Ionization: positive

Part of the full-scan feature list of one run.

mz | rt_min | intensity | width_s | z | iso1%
147.035 | 2.85 | 4.3e3 | 7 | - | -
299.492 | 2.85 | 3.5e3 | 3 | 2 | 48
443.194 | 2.85 | 2.7e3 | 2 | 3 | 60
308.480 | 2.85 | 4.3e3 | 3 | 1 | 22
230.212 | 2.85 | 3.2e3 | 2 | - | -
416.231 | 2.85 | 2.9e3 | 3 | - | -
734.329 | 2.85 | 2.8e3 | 2 | 2 | 71
538.529 | 2.86 | 5.7e3 | 2 | 2 | 43
645.313 | 2.86 | 4.1e3 | 3 | - | -
590.299 | 2.86 | 3.9e3 | 2 | 2 | 65
565.603 | 2.86 | 1.2e4 | 2 | 3 | 84
538.282 | 2.86 | 5.1e3 | 2 | 2 | 82
594.611 | 2.86 | 4.0e3 | 2 | 3 | 75
484.309 | 2.87 | 9.2e3 | 3 | - | -
501.608 | 2.87 | 7.1e3 | 2 | 3 | 98
218.977 | 2.87 | 4.7e3 | 4 | - | -
393.202 | 2.87 | 3.4e3 | 2 | - | -
282.907 | 2.87 | 3.0e3 | 3 | - | -
552.783 | 2.87 | 3.0e3 | 2 | - | -
118.122 | 2.88 | 7.1e3 | 40 | - | -
257.979 | 2.88 | 5.1e3 | 8 | - | -
520.804 | 2.89 | 7.0e3 | 2 | 2 | 56
516.311 | 2.89 | 6.2e3 | 2 | - | -
502.270 | 2.89 | 4.3e3 | 3 | - | -
475.325 | 2.89 | 4.2e3 | 2 | 1 | 39
588.957 | 2.89 | 3.1e3 | 2 | - | -
681.377 | 2.90 | 5.0e3 | 3 | 2 | 87
462.744 | 2.90 | 3.3e3 | 3 | 2 | 55
255.013 | 2.90 | 3.1e3 | 2 | - | -
520.332 | 2.91 | 1.4e4 | 2 | 1 | 23
525.286 | 2.91 | 9.9e3 | 2 | - | -
572.813 | 2.93 | 9.8e3 | 2 | 2 | 56
394.862 | 2.93 | 5.4e3 | 3 | 3 | 56
304.211 | 2.93 | 4.4e3 | 2 | - | -
583.799 | 2.93 | 2.6e3 | 3 | 1 | 41
483.761 | 2.93 | 8.3e3 | 2 | - | -
236.999 | 2.93 | 5.8e3 | 13 | - | -
257.975 | 2.93 | 5.3e3 | 8 | - | -
591.782 | 2.93 | 3.7e3 | 2 | 2 | 64
177.949 | 2.95 | 5.3e3 | 4 | - | -
554.062 | 2.95 | 5.3e3 | 3 | - | -
553.821 | 2.95 | 4.8e3 | 2 | 2 | 82
236.073 | 2.95 | 3.8e3 | 4 | - | -
554.312 | 2.95 | 3.5e3 | 3 | - | -
443.453 | 2.95 | 2.6e3 | 3 | - | -
282.903 | 2.96 | 3.0e3 | 2 | - | -
443.255 | 2.96 | 2.7e3 | 3 | - | -
518.280 | 2.97 | 1.2e4 | 2 | 1 | 24
564.358 | 2.97 | 1.0e4 | 2 | - | -
569.309 | 2.97 | 6.4e3 | 2 | - | -
531.733 | 2.97 | 3.5e3 | 2 | - | -
185.115 | 2.98 | 5.5e3 | 5 | - | -
278.618 | 2.98 | 4.9e3 | 2 | - | -
612.330 | 2.98 | 4.8e3 | 2 | 1 | 27
374.228 | 2.98 | 4.6e3 | 2 | - | -
459.480 | 2.98 | 3.1e3 | 1 | - | -
666.548 | 2.99 | 4.2e3 | 3 | - | -
666.346 | 3.00 | 5.3e3 | 2 | - | -
278.027 | 3.00 | 3.2e3 | 8 | - | -
666.752 | 3.00 | 2.7e3 | 3 | - | -
555.458 | 3.00 | 2.6e3 | 2 | - | -
265.223 | 3.00 | 7.9e3 | 2 | - | -
183.185 | 3.00 | 6.5e3 | 3 | - | -
257.975 | 3.00 | 5.1e3 | 17 | - | -
702.699 | 3.00 | 3.3e3 | 1 | 3 | 111
274.965 | 3.00 | 2.7e3 | 9 | - | -
241.976 | 3.01 | 3.1e3 | 4 | - | -
198.941 | 3.02 | 1.8e4 | 1 | - | -
318.878 | 3.02 | 1.3e4 | 2 | - | -
231.907 | 3.02 | 9.5e3 | 13 | - | -
350.834 | 3.02 | 8.4e3 | 2 | - | -
280.096 | 3.02 | 7.7e3 | 2 | - | -
77.038 | 3.02 | 5.8e3 | 1 | - | -
100.110 | 3.02 | 5.4e3 | 2 | - | -
192.940 | 3.02 | 5.0e3 | 2 | - | -
361.867 | 3.02 | 4.2e3 | 1 | - | -
239.966 | 3.02 | 8.6e3 | 50 | - | -
783.855 | 3.02 | 3.5e3 | 3 | 1 | 46
218.974 | 3.03 | 5.0e3 | 24 | - | -
613.341 | 3.03 | 4.0e3 | 2 | - | -
652.024 | 3.03 | 3.2e3 | 2 | 3 | 99
547.778 | 3.03 | 2.8e3 | 3 | - | -
608.385 | 3.04 | 6.5e3 | 2 | 1 | 30
273.955 | 3.04 | 6.0e3 | 6 | - | -
418.732 | 3.05 | 4.2e3 | 2 | 2 | 55
646.843 | 3.05 | 8.2e3 | 2 | 2 | 65
520.269 | 3.06 | 8.9e3 | 2 | 3 | 90
515.421 | 3.07 | 1.1e4 | 2 | 1 | 31
301.075 | 3.07 | 3.5e3 | 38 | - | -
282.903 | 3.08 | 3.1e3 | 7 | - | -
556.992 | 3.09 | 1.7e4 | 2 | 3 | 95
427.481 | 3.09 | 4.9e3 | 2 | 2 | 48
569.638 | 3.09 | 4.7e3 | 2 | 3 | 82
427.735 | 3.09 | 4.3e3 | 3 | - | -
834.980 | 3.09 | 3.2e3 | 3 | 1 | 51
652.407 | 3.09 | 4.9e3 | 2 | - | -
539.297 | 3.11 | 1.2e4 | 2 | 3 | 94
298.045 | 3.11 | 4.7e3 | 5 | - | -
551.950 | 3.11 | 2.7e3 | 2 | - | -
726.337 | 3.11 | 1.7e4 | 3 | 2 | 79
243.206 | 3.11 | 1.6e4 | 3 | 1 | 13
497.211 | 3.11 | 7.4e3 | 3 | 3 | 70
552.301 | 3.11 | 4.9e3 | 2 | - | -
169.045 | 3.12 | 4.0e3 | 74 | - | -
218.151 | 3.12 | 7.0e3 | 16 | - | -
422.551 | 3.12 | 6.2e3 | 2 | 3 | 76
451.214 | 3.12 | 6.0e3 | 2 | 1 | 27
298.040 | 3.13 | 5.1e3 | 8 | - | -
633.325 | 3.13 | 3.4e3 | 3 | 2 | 88
273.166 | 3.14 | 1.6e4 | 3 | 1 | 14
713.420 | 3.14 | 4.8e3 | 3 | 1 | 53
357.215 | 3.14 | 2.8e3 | 2 | 2 | 37
229.139 | 3.15 | 2.1e4 | 6 | 1 | 12
724.344 | 3.15 | 2.6e3 | 2 | - | -
217.107 | 3.15 | 8.5e3 | 3 | - | -
173.080 | 3.16 | 4.3e3 | 3 | - | -
572.832 | 3.16 | 3.6e3 | 2 | 2 | 66
291.111 | 3.16 | 3.3e3 | 6 | - | -
358.712 | 3.16 | 6.6e3 | 2 | - | -
255.010 | 3.17 | 3.4e3 | 27 | - | -
256.954 | 3.19 | 3.5e3 | 32 | - | -
167.548 | 3.19 | 5.6e3 | 193 | - | -
141.001 | 3.20 | 8.4e3 | 92 | - | -
188.069 | 3.21 | 4.5e3 | 4 | - | -
931.050 | 3.21 | 4.0e3 | 2 | - | -
930.217 | 3.21 | 4.0e3 | 2 | 3 | 184
144.981 | 3.21 | 2.6e3 | 5 | - | -
930.713 | 3.21 | 6.7e3 | 2 | - | -
273.955 | 3.21 | 5.5e3 | 13 | - | -
930.391 | 3.21 | 5.3e3 | 2 | - | -
195.964 | 3.22 | 2.6e3 | 3 | - | -
239.966 | 3.23 | 8.5e3 | 15 | - | -
272.933 | 3.23 | 9.1e3 | 33 | - | -
646.573 | 3.23 | 6.1e3 | 3 | 2 | 45
646.830 | 3.23 | 5.8e3 | 2 | - | -
126.990 | 3.23 | 4.8e3 | 10 | - | -
646.332 | 3.23 | 4.5e3 | 3 | - | -
646.325 | 3.24 | 4.1e3 | 3 | 1 | 28
545.559 | 3.25 | 3.7e3 | 2 | - | -
232.169 | 3.25 | 3.4e3 | 2 | - | -
174.126 | 3.25 | 2.9e3 | 3 | - | -
622.344 | 3.26 | 8.0e3 | 2 | 2 | 67
427.884 | 3.26 | 4.0e3 | 2 | 3 | 70
633.338 | 3.26 | 3.3e3 | 3 | 2 | 51
203.063 | 3.27 | 1.2e4 | 4 | - | -
282.907 | 3.27 | 3.2e3 | 2 | - | -
239.962 | 3.28 | 7.6e3 | 4 | 1 | 24
553.782 | 3.28 | 6.7e3 | 3 | - | -
553.532 | 3.28 | 5.3e3 | 3 | 2 | 90
256.168 | 3.28 | 4.2e3 | 2 | - | -
149.046 | 3.28 | 2.8e3 | 2 | - | -
278.027 | 3.29 | 3.3e3 | 8 | - | -
516.301 | 3.29 | 3.1e3 | 2 | - | -
299.109 | 3.30 | 1.5e4 | 2 | 1 | 18
315.076 | 3.30 | 4.0e3 | 2 | - | -
301.072 | 3.30 | 3.4e3 | 3 | - | -
406.651 | 3.31 | 7.3e3 | 2 | 2 | 41
931.047 | 3.31 | 6.2e3 | 2 | - | -
930.542 | 3.31 | 5.7e3 | 2 | 3 | 123
257.975 | 3.31 | 4.5e3 | 3 | - | -
937.033 | 3.31 | 4.1e3 | 3 | - | -
936.874 | 3.31 | 3.4e3 | 2 | - | -
937.196 | 3.31 | 3.7e3 | 2 | - | -
760.582 | 3.31 | 3.3e3 | 11 | - | -
341.136 | 3.32 | 3.0e3 | 2 | - | -
870.013 | 3.32 | 3.2e3 | 2 | - | -
236.073 | 3.32 | 3.1e3 | 3 | - | -
725.184 | 3.32 | 2.9e3 | 2 | - | -
869.813 | 3.32 | 2.9e3 | 2 | - | -
725.016 | 3.32 | 2.8e3 | 3 | - | -
185.114 | 3.33 | 1.7e4 | 3 | - | -
126.989 | 3.33 | 4.8e3 | 3 | - | -
247.086 | 3.33 | 2.8e3 | 4 | - | -
144.982 | 3.34 | 2.6e3 | 6 | - | -
769.249 | 3.34 | 1.0e4 | 4 | - | -
858.610 | 3.34 | 8.9e3 | 2 | - | -
858.408 | 3.34 | 8.5e3 | 2 | - | -
705.307 | 3.34 | 7.6e3 | 4 | - | -
940.078 | 3.34 | 3.8e3 | 2 | - | -
858.010 | 3.34 | 3.8e3 | 2 | 1 | 71
858.208 | 3.35 | 7.6e3 | 2 | - | -
715.515 | 3.35 | 6.7e3 | 2 | 3 | 69
715.683 | 3.35 | 6.1e3 | 2 | - | -
858.810 | 3.35 | 5.3e3 | 2 | - | -
716.012 | 3.35 | 3.7e3 | 2 | - | -
866.201 | 3.35 | 2.7e3 | 2 | - | -
715.180 | 3.35 | 2.6e3 | 2 | - | -
769.615 | 3.35 | 3.8e3 | 4 | - | -
846.068 | 3.36 | 9.5e3 | 5 | - | -
846.270 | 3.36 | 6.5e3 | 4 | - | -
257.979 | 3.36 | 4.4e3 | 2 | - | -
832.796 | 3.36 | 3.2e3 | 2 | - | -
832.997 | 3.36 | 2.9e3 | 2 | - | -
705.566 | 3.36 | 2.9e3 | 2 | - | -
846.168 | 3.36 | 7.7e3 | 4 | - | -
939.853 | 3.36 | 5.4e3 | 4 | 3 | 88
939.735 | 3.36 | 4.2e3 | 3 | - | -
521.297 | 3.36 | 3.0e3 | 4 | 3 | 101
940.401 | 3.36 | 2.8e3 | 3 | - | -
279.096 | 3.37 | 8.4e3 | 2 | - | -
942.383 | 3.37 | 7.3e3 | 3 | 2 | 99
939.958 | 3.37 | 6.2e3 | 5 | - | -
594.545 | 3.37 | 5.6e3 | 2 | - | -
594.293 | 3.37 | 4.6e3 | 3 | 2 | 74
940.293 | 3.37 | 3.8e3 | 5 | - | -
940.416 | 3.37 | 2.8e3 | 3 | - | -
481.436 | 3.37 | 2.7e3 | 2 | - | -
641.246 | 3.37 | 4.6e3 | 2 | 3 | 101
255.942 | 3.38 | 1.2e4 | 4 | - | -
942.882 | 3.38 | 6.2e3 | 2 | 2 | 69
257.135 | 3.38 | 4.8e3 | 3 | - | -
324.176 | 3.38 | 2.9e3 | 2 | - | -
239.966 | 3.38 | 7.9e3 | 7 | - | -
199.188 | 3.38 | 4.7e3 | 180 | - | -
341.130 | 3.38 | 4.5e3 | 2 | 1 | 24
726.915 | 3.39 | 6.2e3 | 2 | - | -
274.198 | 3.39 | 3.4e3 | 2 | - | -
268.083 | 3.41 | 3.8e3 | 3 | - | -
126.995 | 3.42 | 4.6e3 | 3 | - | -
257.975 | 3.42 | 4.4e3 | 8 | - | -
203.063 | 3.43 | 1.8e4 | 3 | - | -
218.151 | 3.43 | 6.8e3 | 10 | - | -
805.395 | 3.44 | 3.4e3 | 2 | - | -
301.077 | 3.44 | 3.1e3 | 12 | - | -
207.124 | 3.44 | 2.7e3 | 3 | - | -
805.187 | 3.44 | 2.6e3 | 3 | - | -
298.039 | 3.45 | 4.9e3 | 6 | - | -
218.974 | 3.45 | 4.6e3 | 21 | - | -
615.702 | 3.46 | 3.9e3 | 3 | - | -
615.906 | 3.46 | 3.7e3 | 3 | - | -
126.994 | 3.47 | 5.0e3 | 2 | - | -
758.567 | 3.47 | 3.8e3 | 17 | 1 | 42
304.246 | 3.48 | 1.0e4 | 2 | 1 | 23
331.209 | 3.50 | 9.9e3 | 4 | 1 | 18
282.903 | 3.50 | 3.5e3 | 23 | - | -
183.077 | 3.51 | 2.7e3 | 2 | - | -
318.878 | 3.52 | 1.3e4 | 1 | - | -
188.919 | 3.52 | 1.3e4 | 1 | - | -
280.099 | 3.52 | 1.1e4 | 2 | - | -
273.955 | 3.52 | 8.1e3 | 15 | - | -
192.941 | 3.52 | 5.4e3 | 1 | - | -
100.110 | 3.52 | 5.1e3 | 1 | - | -
550.652 | 3.52 | 4.9e3 | 1 | - | -
77.038 | 3.52 | 4.9e3 | 2 | - | -
361.869 | 3.52 | 3.3e3 | 2 | - | -
212.072 | 3.52 | 2.8e3 | 2 | - | -
167.012 | 3.52 | 1.9e4 | 259 | - | -
241.976 | 3.52 | 3.1e3 | 7 | - | -
744.408 | 3.53 | 3.4e3 | 3 | - | -
745.077 | 3.53 | 2.7e3 | 2 | - | -
168.024 | 3.53 | 4.4e3 | 211 | - | -
558.560 | 3.53 | 3.0e3 | 2 | 2 | 110
193.130 | 3.54 | 4.3e3 | 3 | - | -
332.164 | 3.55 | 4.7e3 | 1 | - | -
344.873 | 3.55 | 2.6e3 | 2 | - | -
257.975 | 3.55 | 4.3e3 | 8 | - | -
174.186 | 3.55 | 3.7e3 | 2 | - | -
647.974 | 3.56 | 3.7e3 | 2 | 3 | 96
678.576 | 3.56 | 3.6e3 | 3 | - | -
486.481 | 3.56 | 3.4e3 | 2 | - | -
486.229 | 3.56 | 3.1e3 | 3 | 2 | 66
648.765 | 3.56 | 3.0e3 | 2 | 2 | 89
209.201 | 3.58 | 2.9e3 | 3 | - | -
177.951 | 3.58 | 5.2e3 | 34 | - | -
278.024 | 3.59 | 3.0e3 | 4 | - | -
725.847 | 3.60 | 6.5e3 | 2 | 2 | 71
970.420 | 3.60 | 3.4e3 | 2 | - | -
613.343 | 3.60 | 1.9e4 | 2 | 2 | 60
489.556 | 3.60 | 6.8e3 | 2 | 3 | 79
733.828 | 3.60 | 6.0e3 | 2 | 1 | 44
471.581 | 3.60 | 5.6e3 | 2 | 3 | 89
718.364 | 3.60 | 2.9e3 | 2 | 2 | 44
412.777 | 3.60 | 2.7e3 | 13 | - | -
236.168 | 3.61 | 6.1e3 | 3 | 1 | 19
282.907 | 3.61 | 3.2e3 | 3 | - | -
295.048 | 3.62 | 5.2e3 | 2 | - | -
149.059 | 3.62 | 1.5e4 | 2 | 1 | 11
217.104 | 3.62 | 7.5e3 | 2 | - | -
199.129 | 3.62 | 7.5e3 | 1 | - | -
312.151 | 3.63 | 5.4e3 | 3 | - | -
646.575 | 3.63 | 3.4e3 | 3 | 2 | 48
231.907 | 3.64 | 6.9e3 | 22 | - | -
302.926 | 3.65 | 2.9e3 | 128 | - | -
255.945 | 3.65 | 1.6e4 | 53 | - | -
234.203 | 3.65 | 4.1e3 | 3 | - | -
703.573 | 3.65 | 3.9e3 | 25 | - | -
371.264 | 3.65 | 3.7e3 | 22 | 2 | 44
768.422 | 3.65 | 3.6e3 | 2 | - | -
331.203 | 3.66 | 3.8e3 | 2 | - | -
344.874 | 3.66 | 2.9e3 | 27 | - | -
218.151 | 3.67 | 6.9e3 | 89 | - | -
884.681 | 3.68 | 3.4e3 | 3 | - | -
884.480 | 3.68 | 2.7e3 | 2 | - | -
272.933 | 3.68 | 9.5e3 | 10 | - | -
884.882 | 3.68 | 2.8e3 | 3 | - | -
257.979 | 3.69 | 4.6e3 | 3 | - | -
282.903 | 3.69 | 3.8e3 | 4 | - | -
278.027 | 3.70 | 3.3e3 | 32 | - | -
236.070 | 3.70 | 3.0e3 | 6 | - | -
245.914 | 3.70 | 2.7e3 | 12 | - | -
90.526 | 3.71 | 4.2e3 | 129 | - | -
256.954 | 3.71 | 3.7e3 | 34 | - | -
126.990 | 3.72 | 5.6e3 | 7 | - | -
257.975 | 3.72 | 4.2e3 | 7 | - | -
595.343 | 3.73 | 3.0e3 | 2 | - | -
229.139 | 3.73 | 2.9e3 | 17 | - | -
274.965 | 3.73 | 2.8e3 | 12 | - | -
337.225 | 3.74 | 1.0e4 | 2 | 1 | 23
273.951 | 3.74 | 4.6e3 | 3 | - | -
218.974 | 3.75 | 4.3e3 | 26 | - | -
56.966 | 3.75 | 3.1e3 | 142 | - | -
239.966 | 3.75 | 8.7e3 | 42 | - | -
326.084 | 3.76 | 4.1e3 | 2 | - | -
104.008 | 3.76 | 3.6e3 | 153 | - | -
184.002 | 3.77 | 1.5e4 | 253 | - | -
272.933 | 3.77 | 9.3e3 | 39 | - | -
282.903 | 3.77 | 3.3e3 | 2 | - | -
913.895 | 3.78 | 2.1e4 | 2 | 1 | 20
914.495 | 3.78 | 1.7e4 | 2 | - | -
761.584 | 3.78 | 1.4e4 | 17 | 3 | 206
914.692 | 3.78 | 9.0e3 | 2 | - | -
913.695 | 3.78 | 8.4e3 | 2 | - | -
768.237 | 3.78 | 6.5e3 | 2 | 3 | 78
768.071 | 3.78 | 6.2e3 | 2 | 3 | 112
921.678 | 3.78 | 5.4e3 | 3 | - | -
765.738 | 3.78 | 3.5e3 | 2 | - | -
922.081 | 3.78 | 3.4e3 | 2 | - | -
768.399 | 3.78 | 6.1e3 | 3 | - | -
921.485 | 3.78 | 4.1e3 | 2 | - | -
401.109 | 3.79 | 2.7e3 | 2 | - | -
385.146 | 3.79 | 9.3e3 | 2 | 1 | 21
273.955 | 3.79 | 4.3e3 | 5 | - | -
257.979 | 3.80 | 3.7e3 | 3 | - | -
440.259 | 3.80 | 3.1e3 | 11 | - | -
788.615 | 3.81 | 3.6e3 | 11 | - | -
204.173 | 3.82 | 5.4e3 | 2 | - | -
123.040 | 3.82 | 1.4e4 | 263 | - | -
758.566 | 3.82 | 1.1e4 | 24 | - | -
844.255 | 3.82 | 2.8e3 | 3 | - | -
315.177 | 3.83 | 4.6e3 | 3 | - | -
676.799 | 3.83 | 4.4e3 | 2 | 2 | 66
412.771 | 3.83 | 3.5e3 | 3 | - | -
657.827 | 3.83 | 3.0e3 | 2 | 2 | 65
780.549 | 3.84 | 2.6e3 | 7 | - | -
255.945 | 3.84 | 1.3e4 | 11 | - | -
732.550 | 3.84 | 5.4e3 | 22 | 1 | 47
236.070 | 3.84 | 2.7e3 | 6 | - | -
788.609 | 3.85 | 3.8e3 | 2 | - | -
389.248 | 3.85 | 3.3e3 | 4 | - | -
754.521 | 3.86 | 3.8e3 | 3 | - | -
82.014 | 3.86 | 6.9e3 | 244 | - | -
279.092 | 3.87 | 8.9e3 | 47 | 1 | 19
398.761 | 3.87 | 4.9e3 | 15 | - | -
785.586 | 3.88 | 2.9e3 | 10 | - | -
759.570 | 3.89 | 4.4e3 | 10 | - | -
399.769 | 3.90 | 8.6e3 | 26 | - | -
126.990 | 3.91 | 4.9e3 | 6 | - | -
257.975 | 3.91 | 4.6e3 | 10 | - | -
115.960 | 3.91 | 3.5e3 | 94 | - | -
411.768 | 3.91 | 2.8e3 | 22 | - | -
782.567 | 3.92 | 5.4e3 | 9 | - | -
744.559 | 3.92 | 2.6e3 | 10 | - | -
480.334 | 3.93 | 6.0e3 | 3 | 1 | 30
787.601 | 3.93 | 6.0e3 | 22 | - | -
788.605 | 3.93 | 4.9e3 | 2 | - | -
478.327 | 3.93 | 4.0e3 | 29 | 1 | 39
780.556 | 3.94 | 3.0e3 | 3 | - | -
786.598 | 3.94 | 1.1e4 | 10 | - | -
400.271 | 3.94 | 3.7e3 | 23 | - | -
783.567 | 3.94 | 2.9e3 | 7 | - | -
216.086 | 3.94 | 2.7e3 | 3 | - | -
784.581 | 3.95 | 5.6e3 | 17 | - | -
693.376 | 3.96 | 3.5e3 | 3 | - | -
783.557 | 3.96 | 3.4e3 | 4 | - | -
412.777 | 3.96 | 5.4e3 | 18 | - | -
238.178 | 3.97 | 3.2e3 | 2 | - | -
789.622 | 3.97 | 2.7e3 | 8 | - | -
785.587 | 3.97 | 4.1e3 | 8 | - | -
169.045 | 3.98 | 3.7e3 | 77 | - | -
257.979 | 3.98 | 3.7e3 | 3 | - | -
115.960 | 3.99 | 3.6e3 | 3 | - | -
398.764 | 3.99 | 3.0e3 | 7 | - | -
126.989 | 3.99 | 4.7e3 | 2 | - | -
724.520 | 4.00 | 2.9e3 | 12 | - | -
282.907 | 4.00 | 3.3e3 | 3 | - | -
808.576 | 4.00 | 3.2e3 | 16 | - | -
786.596 | 4.01 | 1.3e4 | 14 | - | -
788.613 | 4.01 | 8.1e3 | 9 | - | -
413.277 | 4.01 | 3.0e3 | 16 | - | -
316.054 | 4.01 | 1.5e4 | 2 | - | -
188.919 | 4.01 | 1.3e4 | 1 | - | -
273.955 | 4.01 | 7.2e3 | 10 | - | -
216.951 | 4.01 | 2.6e3 | 25 | - | -
414.328 | 4.04 | 3.3e3 | 2 | - | -
412.781 | 4.05 | 4.6e3 | 3 | - | -
257.975 | 4.05 | 3.7e3 | 13 | - | -
115.962 | 4.05 | 3.4e3 | 3 | - | -
282.903 | 4.05 | 3.3e3 | 6 | - | -
759.566 | 4.07 | 2.7e3 | 6 | - | -
846.953 | 4.07 | 4.3e3 | 3 | 3 | 77
